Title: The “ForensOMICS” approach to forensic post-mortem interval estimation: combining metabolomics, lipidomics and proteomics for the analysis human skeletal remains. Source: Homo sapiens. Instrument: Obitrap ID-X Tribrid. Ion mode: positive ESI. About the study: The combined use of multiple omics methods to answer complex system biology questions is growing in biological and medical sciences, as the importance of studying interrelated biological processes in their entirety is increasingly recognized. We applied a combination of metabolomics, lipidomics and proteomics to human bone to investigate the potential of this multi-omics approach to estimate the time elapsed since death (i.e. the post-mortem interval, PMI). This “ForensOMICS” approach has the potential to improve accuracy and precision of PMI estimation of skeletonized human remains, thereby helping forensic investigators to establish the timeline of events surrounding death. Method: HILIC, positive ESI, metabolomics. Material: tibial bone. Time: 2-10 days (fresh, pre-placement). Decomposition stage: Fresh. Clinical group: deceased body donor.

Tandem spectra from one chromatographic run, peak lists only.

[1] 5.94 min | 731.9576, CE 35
89.0599	100
133.0863	75
87.0442	35
177.1127	35
88.0476	15
221.1390	15
117.0912	11
153.0989	10
92.9696	10
450.2457	10

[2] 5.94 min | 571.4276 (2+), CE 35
173.4631	100
133.0852	72
177.1115	35
221.1378	17
768.4120	13
160.4867	12
799.3775	12
712.9885	12
204.7738	12
250.8530	11

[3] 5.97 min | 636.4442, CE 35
89.0592	100
87.0436	81
133.0854	71
226.0683	33
111.1292	33
147.0155	31
213.0641	31
79.8982	29
473.3448	29
511.0826	28

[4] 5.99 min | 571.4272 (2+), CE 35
133.0853	100
173.4565	63
177.1113	54
173.4662	53
221.1377	22
916.6178	21
134.0888	20
717.3339	18
432.9510	18
864.5765	16

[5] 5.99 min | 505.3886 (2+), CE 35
173.4619	100
133.0853	61
177.1115	56
362.2204	32
221.1371	23
199.1235	21
362.7226	16
459.2784	14
544.2311	13
341.3404	12

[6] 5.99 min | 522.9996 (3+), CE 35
173.4600	100
133.0852	44
177.1114	22
229.6510	13
221.1378	12
600.5059	9
230.3708	8
916.5663	8
170.3361	7
345.8925	6

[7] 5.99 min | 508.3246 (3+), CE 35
133.0853	100
177.1112	69
491.4294	60
221.1377	48
251.6626	20
1361.6323	20
229.6510	20
265.1635	20
441.2659	18
173.4567	18

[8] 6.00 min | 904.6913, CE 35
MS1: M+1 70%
285.3050	100
659.7327	83
588.9658	81
515.3314	80
209.9664	79
858.7386	72
133.0852	68
234.9739	68
121.8565	56
98.0198	38

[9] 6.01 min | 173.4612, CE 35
173.4575	100
70.6136	19
89.9205	18
89.4894	18
64.3815	18
163.7738	18
84.9746	17
101.7201	16
63.4354	16

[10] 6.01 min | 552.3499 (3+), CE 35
173.4569	100
173.4663	65
535.4548	61
177.1113	45
221.1374	31
199.1243	27
1649.7351	19
283.1741	18
685.5730	16
1567.0533	16

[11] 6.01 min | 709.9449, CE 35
89.0599	100
133.0862	52
87.0443	25
177.1125	20
664.4616	14
552.3325	8
403.4102	8
90.0632	8
597.6693	8
608.3975	8

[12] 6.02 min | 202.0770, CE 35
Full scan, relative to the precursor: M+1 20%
202.0770	100
156.1013	9
128.0703	7
100.0754	7
102.0910	5
123.1185	3

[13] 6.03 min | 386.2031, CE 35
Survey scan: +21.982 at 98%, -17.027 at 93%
199.0706	100
72.0804	92
270.1080	83
325.3285	81
142.0494	49
171.0756	47
270.1436	38
114.0543	37
182.9850	36
87.0436	36

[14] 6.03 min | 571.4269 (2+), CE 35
173.4648	100
133.0853	75
177.1112	49
173.4553	38
370.9841	21
881.8206	21
415.9057	21
217.9217	19
338.8260	18
292.1840	18

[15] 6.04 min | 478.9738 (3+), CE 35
173.4624	100
133.0853	46
177.1112	23
1267.3917	13
542.0983	13
507.2933	12
361.0614	12
163.0466	12
225.1029	10
174.8753	10

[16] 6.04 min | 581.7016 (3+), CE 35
173.4642	100
537.5342	45
177.1115	44
173.4551	35
221.1378	34
282.2787	27
1294.9423	16
1355.5812	16
199.1252	14
1462.7303	14

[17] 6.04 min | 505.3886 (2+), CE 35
173.4606	100
133.0852	74
362.2213	45
177.1113	39
199.1245	26
503.3015	16
660.8553	16
283.1739	15
547.3320	15
221.1379	14

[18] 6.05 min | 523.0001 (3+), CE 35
173.4624	100
133.0852	63
177.1114	43
221.1375	23
243.1507	20
199.1244	15
1408.9498	12
1195.6305	12
605.9422	12
235.2964	11

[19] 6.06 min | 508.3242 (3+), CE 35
173.4581	100
133.0852	69
491.4287	57
173.4677	32
221.1378	30
177.1113	17
199.1242	14
948.7681	13
766.0869	12
1207.5271	12

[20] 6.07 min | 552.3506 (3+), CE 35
173.4590	100
177.1113	53
535.4545	45
221.1375	22
173.4681	20
283.1744	18
199.1244	18
346.7670	15
1372.7993	12
518.6794	12

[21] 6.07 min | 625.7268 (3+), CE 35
173.4587	100
177.1113	15
173.4680	15
942.9400	11
527.5627	10
1085.8027	10
224.0066	9
493.4574	9
401.2963	9
447.6417	9

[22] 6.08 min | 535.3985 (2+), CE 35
173.4631	100
471.7945	56
133.0853	50
489.8045	35
408.7865	28
318.7907	27
177.1113	25
363.7876	25
585.5419	16
221.1377	16

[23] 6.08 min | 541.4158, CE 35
133.0850	100
160.9421	85
410.8679	77
190.2114	72
266.8744	69
102.0215	68
226.1580	64
82.0939	64

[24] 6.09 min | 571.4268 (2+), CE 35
173.4576	100
133.0852	78
173.4671	33
177.1110	29
642.1534	21
208.8904	20
221.1372	19
714.9290	18
262.8191	15
925.9313	15

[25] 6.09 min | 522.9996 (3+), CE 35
173.4613	100
133.0853	52
177.1112	33
221.1378	18
420.2850	12
229.6504	11
1025.7507	11
811.0751	11
1223.9501	11
1090.8350	11

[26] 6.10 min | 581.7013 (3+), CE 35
147.3606	100
221.1372	81
1036.7650	60
173.4633	59
537.5337	59
147.3696	56
1344.0376	52
147.3431	51
830.9014	47
147.3515	47

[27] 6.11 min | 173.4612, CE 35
88.1730	100
78.3602	99
78.2691	98
102.9945	96
161.2605	94
142.4207	93
52.0343	88
57.3035	88
53.9276	88
97.2738	85

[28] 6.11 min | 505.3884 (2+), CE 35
133.0851	100
177.1113	41
362.2227	38
173.4609	33
221.1372	29
503.3005	21
208.1074	20
199.1243	18
284.3133	17
844.0166	17

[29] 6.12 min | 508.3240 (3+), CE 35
491.4288	100
133.0852	94
177.1113	68
147.3575	36
173.4583	32
243.1510	32
221.1380	31
147.3483	29
147.3843	23
1120.1112	22

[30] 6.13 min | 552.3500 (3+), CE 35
173.4592	100
535.4556	48
177.1114	39
221.1378	23
1034.5204	13
518.0735	12
796.0648	12
229.6511	11
718.8622	11
513.1585	11

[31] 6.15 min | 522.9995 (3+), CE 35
133.0852	100
177.1111	58
221.1372	48
147.3534	36
173.4631	35
147.3633	32
147.3453	28
147.3813	24
199.1243	23
147.3731	22

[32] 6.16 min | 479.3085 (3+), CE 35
173.4635	100
133.0852	38
221.1376	16
177.1114	15
276.9532	11
1321.2279	10
930.1995	10
1011.5334	10
225.4474	10
251.6632	10

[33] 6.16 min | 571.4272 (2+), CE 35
133.0853	100
177.1114	65
173.4631	39
371.2259	25
680.4124	24
428.7628	23
563.4160	22
309.1894	22
1127.7363	19
221.1374	18

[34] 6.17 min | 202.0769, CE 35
202.0769	100
173.4589	35
148.2166	4
69.3666	3
111.2336	3
91.7949	3
61.9859	3
84.1219	3

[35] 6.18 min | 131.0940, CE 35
71.0681	100
70.0647	42
72.0521	10
113.0898	8
60.0552	5
86.0596	4
61.0587	2
89.1150	2
131.0947	1
113.0837	1

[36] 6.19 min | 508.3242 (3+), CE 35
173.4594	100
133.0851	63
491.4288	42
177.1111	33
221.1372	27
302.3187	10
346.4772	10
182.1135	9
671.6747	9
131.0695	9

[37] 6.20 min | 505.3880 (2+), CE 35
173.4639	100
133.0852	97
177.1111	44
362.7225	33
362.2208	25
173.4546	22
221.1386	19
199.1242	16
496.8758	15
367.6804	15

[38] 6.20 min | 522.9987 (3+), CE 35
133.0852	100
177.1115	59
221.1375	41
243.1508	38
173.4604	33
147.3541	31
147.3630	28
147.3726	24
199.1248	21
526.6667	20

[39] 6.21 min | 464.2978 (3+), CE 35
173.4632	100
447.4036	47
133.0853	40
751.4955	14
703.4090	13
419.3731	12
333.9615	11
155.0990	10
160.8616	10
151.2443	10

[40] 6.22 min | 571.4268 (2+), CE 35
133.0852	100
173.4646	87
177.1111	40
173.4552	36
221.1382	22
428.7650	20
317.5188	19
385.8392	18
518.4466	17
339.4367	16

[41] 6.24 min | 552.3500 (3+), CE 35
173.4616	100
177.1114	40
535.4557	31
221.1370	24
199.1244	18
243.1511	16
283.1749	12
628.4790	11
1118.3759	10
686.2788	10

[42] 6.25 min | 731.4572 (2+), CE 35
173.4573	100
133.0853	97
177.1113	59
173.4670	49
221.1376	30
723.4456	21
1005.6183	17
908.9088	15
865.7410	14
155.0982	13

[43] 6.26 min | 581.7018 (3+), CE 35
173.4611	100
177.1112	34
199.1246	31
221.1372	23
537.5341	19
243.1508	17
282.2787	17
1294.7571	13
669.0196	13
1127.3817	13

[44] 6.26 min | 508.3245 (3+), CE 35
133.0853	100
173.4655	54
491.4282	52
173.4558	48
177.1114	46
221.1371	30
199.1248	27
1005.2400	14
471.5287	13
229.6498	13

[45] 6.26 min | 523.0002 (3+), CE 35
133.0852	100
199.1245	48
177.1113	46
221.1371	41
173.4621	40
147.3652	29
147.3562	23
147.3465	21
147.3751	21
309.1903	20

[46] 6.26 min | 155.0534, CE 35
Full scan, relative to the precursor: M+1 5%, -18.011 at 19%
155.0529	100
77.9703	63
76.8718	61
52.9349	58
84.8742	57

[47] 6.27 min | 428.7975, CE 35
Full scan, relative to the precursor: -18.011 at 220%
370.1428	100
321.0090	83
279.3376	79
214.2243	76
125.0927	76
110.0653	75

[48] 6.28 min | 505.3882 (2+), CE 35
133.0853	100
173.4585	55
177.1114	46
362.2209	30
221.1374	20
362.7227	19
290.5417	15
997.8963	14
469.3064	13
229.1445	13

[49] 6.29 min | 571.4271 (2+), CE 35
173.4648	100
133.0852	91
173.4553	45
177.1116	37
846.4788	17
660.6339	15
563.4112	14
264.1855	14
264.3855	13
117.0905	13

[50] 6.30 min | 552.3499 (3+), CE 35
173.4568	100
177.1113	97
173.4664	61
535.4553	55
221.1366	38
199.1246	32
669.4454	19
542.9257	18
207.6348	18
353.6945	18

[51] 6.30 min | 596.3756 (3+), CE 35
177.1115	100
173.4589	80
579.4826	59
221.1370	48
199.1247	37
1548.0873	34
791.8225	31
230.2229	31
242.0067	28
371.6643	26

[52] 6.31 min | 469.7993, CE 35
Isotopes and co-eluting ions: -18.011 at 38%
89.0594	100
133.0851	44
396.0298	43
162.9557	43
106.9345	42
75.0659	41
405.4456	41
71.0852	40
117.0901	39

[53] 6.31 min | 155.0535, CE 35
155.0531	100
52.8966	82
62.9654	77
64.9172	76

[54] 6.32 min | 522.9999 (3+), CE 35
133.0852	100
173.4580	90
177.1113	53
221.1373	33
173.4669	32
265.1636	19
309.1898	17
744.5081	14
397.2396	13
1518.6049	13

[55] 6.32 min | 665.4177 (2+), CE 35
173.4618	100
133.0852	98
177.1114	42
221.1374	21
199.1246	21
845.0289	15
1048.6508	13
1121.2168	13
425.4739	13
1180.7223	11

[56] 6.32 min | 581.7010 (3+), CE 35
177.1113	100
173.4599	64
147.3624	52
221.1374	51
537.5344	49
147.3536	46
243.1504	40
147.3709	35
147.3438	34
887.1580	32

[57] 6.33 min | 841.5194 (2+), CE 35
173.4604	100
177.1118	77
147.3619	72
221.1376	71
147.3531	71
1436.9746	52
147.3454	51
697.1091	51
147.3705	46
199.1245	41

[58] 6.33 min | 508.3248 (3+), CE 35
173.4602	100
133.0852	61
177.1113	41
491.4297	40
173.4684	18
243.1508	16
221.1371	14
199.1240	13
793.9677	11
502.7192	11

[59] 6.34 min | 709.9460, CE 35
89.0599	100
133.0863	76
177.1126	25
87.0443	23
664.4603	18
221.1389	14
502.5239	8
496.2713	8
194.0752	8
599.0700	7

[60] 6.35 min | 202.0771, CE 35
202.0770	100
120.9998	3
107.0237	3
138.0043	3
153.1416	3

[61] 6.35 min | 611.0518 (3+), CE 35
177.1113	100
570.7107	68
147.3558	56
221.1377	48
496.7096	47
1335.2203	42
173.4588	39
147.3656	38
147.3472	36
173.4660	35

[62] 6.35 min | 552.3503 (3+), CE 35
173.4657	100
173.4559	97
177.1114	73
535.4550	71
1543.3218	29
221.1383	27
243.1495	27
757.2483	25
1552.5688	25
314.6759	22

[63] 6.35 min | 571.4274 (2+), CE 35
173.4597	100
133.0853	38
177.1118	14
221.1371	13
1094.4633	12
741.4805	11
292.7957	11
730.0474	10
386.3701	10
613.2576	10

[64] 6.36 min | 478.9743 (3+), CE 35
173.4602	100
133.0852	52
177.1111	28
283.1740	14
772.9234	12
173.5184	11
336.9482	11
327.2461	10
289.8912	10
237.8627	10

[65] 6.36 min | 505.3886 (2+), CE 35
173.4590	100
133.0853	83
177.1113	33
362.2220	33
221.1373	14
806.9148	12
441.4529	12
745.7458	12
591.3590	12
496.8741	12

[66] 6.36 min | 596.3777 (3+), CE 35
173.4640	100
177.1113	56
221.1374	44
579.4808	32
173.4540	29
199.1243	23
1140.8914	18
1146.7621	15
760.0270	14
703.2286	13

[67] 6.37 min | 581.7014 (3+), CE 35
173.4593	100
177.1114	33
537.5355	21
282.2778	18
221.1375	16
199.1247	12
1571.8649	12
1048.6388	12
295.6902	11
282.1451	11

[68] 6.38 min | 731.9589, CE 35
89.0599	100
133.0863	56
177.1129	29
87.0443	24
221.1386	12
333.6821	8
177.1050	8
633.8790	8
102.0678	8
83.9038	7

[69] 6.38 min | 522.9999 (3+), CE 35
133.0853	100
177.1113	47
173.4596	40
199.1238	21
221.1372	19
767.4571	14
1128.8762	12
353.2159	12
584.4031	11
261.8827	11

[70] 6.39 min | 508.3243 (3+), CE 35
133.0854	100
177.1114	44
491.4304	42
221.1374	31
173.4578	24
199.1245	18
353.2154	12
812.2556	12
1259.6299	12
397.2425	12

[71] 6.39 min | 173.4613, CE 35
65.0188	100
165.8630	100
55.0726	89
147.0066	83
74.0918	81
103.1251	76
50.9930	76

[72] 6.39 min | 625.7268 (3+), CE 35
177.1113	100
173.4603	60
221.1378	42
1674.3223	33
216.5742	32
1085.5518	31
904.1766	29
562.5732	28
722.5682	28
633.0348	28

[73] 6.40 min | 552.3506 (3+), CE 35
173.4588	100
221.1376	54
177.1114	50
535.4556	44
283.1738	20
199.1246	20
916.5607	14
265.1642	14
243.1500	12
397.2430	12

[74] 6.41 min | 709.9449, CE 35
89.0599	100
133.0862	65
177.1127	37
87.0443	23
221.1390	16
608.3961	10
131.0703	8
496.2723	7
553.7532	7
688.4841	7

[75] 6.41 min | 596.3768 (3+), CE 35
173.4583	100
177.1115	46
579.4819	36
199.1243	22
173.4675	19
251.6633	17
327.2014	15
251.3595	14
323.8381	14
336.4802	13

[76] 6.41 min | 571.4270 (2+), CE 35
173.4579	100
133.0852	67
177.1112	35
173.4670	26
221.1375	23
563.9141	15
483.2665	14
421.4791	14
1056.4065	14
623.8849	13

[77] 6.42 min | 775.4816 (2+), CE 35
133.0854	100
177.1113	46
221.1371	32
173.4608	27
147.3636	21
147.3550	21
147.3721	16
457.2551	15
227.2012	14
147.3462	13

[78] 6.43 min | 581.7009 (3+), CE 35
173.4611	100
221.1374	41
177.1115	34
282.2789	18
265.1647	17
695.0303	13
537.5325	12
1678.7997	11
281.2939	11
218.4115	11

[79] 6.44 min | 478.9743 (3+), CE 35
133.0853	100
173.4609	45
177.1115	44
221.1372	41
147.3636	33
147.3535	29
147.3727	26
155.0985	24
668.6664	24
1012.2400	24

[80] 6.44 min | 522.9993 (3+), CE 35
133.0852	100
173.4635	71
177.1113	59
221.1379	29
173.4542	19
199.1238	18
243.1505	16
1269.7709	12
894.2106	11
217.0268	9

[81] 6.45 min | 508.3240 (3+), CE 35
133.0853	100
177.1113	68
221.1373	45
173.4630	24
491.4297	22
199.1245	20
147.3547	19
283.1736	17
806.1832	16
147.3733	15

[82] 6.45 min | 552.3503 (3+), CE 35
173.4632	100
177.1114	71
221.1376	62
535.4551	51
243.1508	33
173.4539	26
309.1885	21
283.1750	20
1509.7924	15
491.3760	15

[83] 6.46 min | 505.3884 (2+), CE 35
173.4651	100
133.0853	58
173.4556	57
177.1112	42
221.1372	38
362.2200	24
933.1099	22
199.1238	21
591.3541	19
812.4797	16

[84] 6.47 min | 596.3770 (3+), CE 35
177.1114	100
221.1377	79
579.4815	69
147.3598	44
173.4604	43
199.1245	42
147.3687	38
265.1634	36
147.3427	34
147.3509	30

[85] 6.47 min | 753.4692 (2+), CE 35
173.4585	100
133.0853	73
177.1114	42
221.1371	14
353.2169	13
535.0765	11
1352.5319	10
309.1900	10
972.0356	10
521.6041	10

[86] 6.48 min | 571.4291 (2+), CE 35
133.0853	100
177.1115	47
221.1379	34
173.4627	29
147.3574	20
147.3661	20
199.1247	20
741.4663	19
134.0888	18
199.6260	18

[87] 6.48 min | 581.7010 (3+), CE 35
173.4617	100
177.1115	29
537.5337	26
221.1378	25
199.1248	15
281.2950	11
282.2782	10
229.6500	8
1301.5034	8
1219.5405	8

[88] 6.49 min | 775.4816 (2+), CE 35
133.0853	100
177.1115	44
221.1367	27
173.4583	23
147.3445	21
199.1247	20
147.3624	20
147.3711	20
147.3525	17
817.8625	17

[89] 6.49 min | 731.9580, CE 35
89.0598	100
133.0862	51
87.0442	24
177.1125	18
221.1391	15
536.6912	7
270.0988	6
576.9228	6
130.8324	6
316.2043	6

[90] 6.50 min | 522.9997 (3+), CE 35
173.4595	100
133.0852	87
177.1113	60
221.1376	39
199.1244	32
579.9415	12
353.2157	11
415.2526	9
302.1790	8
145.7254	7

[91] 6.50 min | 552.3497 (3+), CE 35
173.4585	100
177.1112	68
221.1375	59
535.4551	31
199.1244	20
628.3310	15
229.6515	14
811.9948	14
718.7675	14
566.1362	13

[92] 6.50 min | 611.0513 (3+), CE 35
177.1115	100
570.7123	65
147.3576	58
221.1379	57
173.4574	45
265.1642	43
147.3660	38
566.5663	33
147.3746	33
147.3486	29

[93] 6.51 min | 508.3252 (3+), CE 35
133.0852	100
173.4590	93
177.1112	58
491.4292	40
199.1245	26
221.1370	22
239.1478	18
463.4014	15
302.2534	13
362.1365	13

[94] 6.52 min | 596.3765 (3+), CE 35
177.1115	100
579.4807	90
221.1378	79
173.4604	53
147.3620	46
147.3532	41
199.1240	40
147.3449	36
1232.7997	35
511.6606	31

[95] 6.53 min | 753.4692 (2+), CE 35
133.0852	100
177.1110	31
199.1243	28
173.4648	19
173.4561	19
221.1377	17
897.8171	16
175.0958	15
893.4581	14
632.6131	13

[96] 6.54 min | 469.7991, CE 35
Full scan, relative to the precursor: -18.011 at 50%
89.0592	100
105.0693	70
219.9058	70
94.8654	60
437.5115	60
68.0842	60
187.8765	57
424.3966	56
89.0520	56
254.0247	55

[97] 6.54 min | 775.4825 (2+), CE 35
133.0853	100
173.4564	63
173.4662	51
177.1113	51
221.1371	39
199.1244	19
1220.9081	17
960.5957	17
1356.8118	17
1063.8566	17

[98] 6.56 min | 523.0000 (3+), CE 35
173.4603	100
133.0852	95
177.1115	52
221.1380	27
243.1514	20
699.8733	16
597.1154	15
879.1375	13
952.1208	13
1362.5096	12

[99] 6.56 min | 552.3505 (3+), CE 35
173.4613	100
221.1376	32
177.1115	31
535.4550	15
283.1733	10
199.1240	10
1115.3684	10
207.6383	9
1161.5044	9
1224.7408	8

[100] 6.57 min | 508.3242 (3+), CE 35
133.0853	100
173.4626	99
177.1115	67
221.1379	35
491.4280	30
199.1241	22
265.1633	12
631.7243	12
1115.1704	12
1248.9918	12

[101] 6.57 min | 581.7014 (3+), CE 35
221.1377	100
177.1115	84
282.2786	59
147.3628	59
199.1245	57
537.5333	47
173.4638	46
147.3543	42
474.3534	35
309.1898	34

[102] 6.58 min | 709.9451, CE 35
89.0599	100
133.0863	60
177.1127	30
87.0443	23
221.1392	16
199.1261	10
496.2716	10
664.4589	10
608.3952	9
440.2080	7

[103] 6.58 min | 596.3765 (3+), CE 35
173.4633	100
579.4828	37
177.1114	35
199.1243	20
476.0031	13
489.6987	12
941.5231	12
926.7194	11
924.8126	11
353.2188	11

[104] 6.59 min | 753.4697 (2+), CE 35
133.0852	100
173.4572	61
177.1118	41
173.4667	30
753.4764	30
221.1374	27
131.0697	17
745.4539	15
1474.4673	15
1193.5297	15

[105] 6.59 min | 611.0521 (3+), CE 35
177.1113	100
496.7109	72
147.3581	62
570.7117	55
147.3673	41
221.1377	39
243.1509	33
173.4642	32
442.7364	32
147.3757	31

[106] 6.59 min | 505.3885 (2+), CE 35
173.4626	100
133.0854	86
221.1374	40
362.2215	28
177.1115	26
466.3507	20
405.3586	19
750.7087	18
984.0979	18
555.3246	17

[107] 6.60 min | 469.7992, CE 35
89.0593	100
133.0852	62
281.1736	38
268.7564	36
358.0954	35
313.7615	34
429.4855	33
116.1564	33
124.1130	33
121.9318	31

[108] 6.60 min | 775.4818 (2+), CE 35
133.0853	100
177.1114	48
173.4607	22
147.3637	22
147.3561	19
147.3734	19
1225.7336	18
1523.8057	17
668.9586	15
990.9550	15

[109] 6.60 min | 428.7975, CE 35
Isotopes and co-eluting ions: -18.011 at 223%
106.1138	100
292.8154	99
138.1821	91
120.0292	87
229.8861	86
95.9102	82

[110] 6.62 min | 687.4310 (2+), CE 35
133.0852	100
173.4649	72
177.1114	48
173.4553	34
221.1374	22
353.2166	16
447.3489	14
1347.7327	11
389.3993	11
414.3503	10

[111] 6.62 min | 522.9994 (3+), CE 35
133.0853	100
177.1113	51
173.4645	39
199.1246	33
221.1376	29
699.4018	13
397.2423	12
443.4994	12
341.9466	11
308.5055	11

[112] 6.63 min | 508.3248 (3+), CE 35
133.0853	100
177.1113	73
173.4563	57
173.4660	51
491.4307	43
221.1367	25
199.1241	21
265.1641	16
710.8983	16
755.3906	14

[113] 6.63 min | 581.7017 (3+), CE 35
177.1115	100
173.4624	63
537.5330	55
221.1373	38
199.1243	25
1701.2906	24
1548.6311	21
207.6385	20
495.6104	20
1472.0320	19

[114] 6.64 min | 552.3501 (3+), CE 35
173.4611	100
177.1112	56
535.4561	45
221.1376	44
283.1750	23
1366.2404	15
173.4702	15
237.1349	14
199.1248	14
789.7253	13

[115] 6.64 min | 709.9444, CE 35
89.0599	100
133.0863	62
177.1129	26
87.0443	24
221.1391	16
664.4590	13
440.2096	10
608.3956	10
496.2714	10
552.3314	9

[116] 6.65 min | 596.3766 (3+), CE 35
173.4582	100
177.1115	35
579.4811	32
221.1378	27
173.4671	26
351.0476	15
903.5109	14
401.4312	14
994.0794	14
592.3983	13

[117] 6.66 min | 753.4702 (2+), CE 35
173.4582	100
133.0853	76
173.4678	26
177.1113	23
1222.9739	13
1224.7554	11
798.4177	11
221.1373	11
394.2554	11
815.1077	10

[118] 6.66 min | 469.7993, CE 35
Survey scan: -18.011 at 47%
89.0593	100
87.0437	50
133.0851	48
430.1987	35
138.9743	33
147.8784	32
173.0860	32
76.9148	29
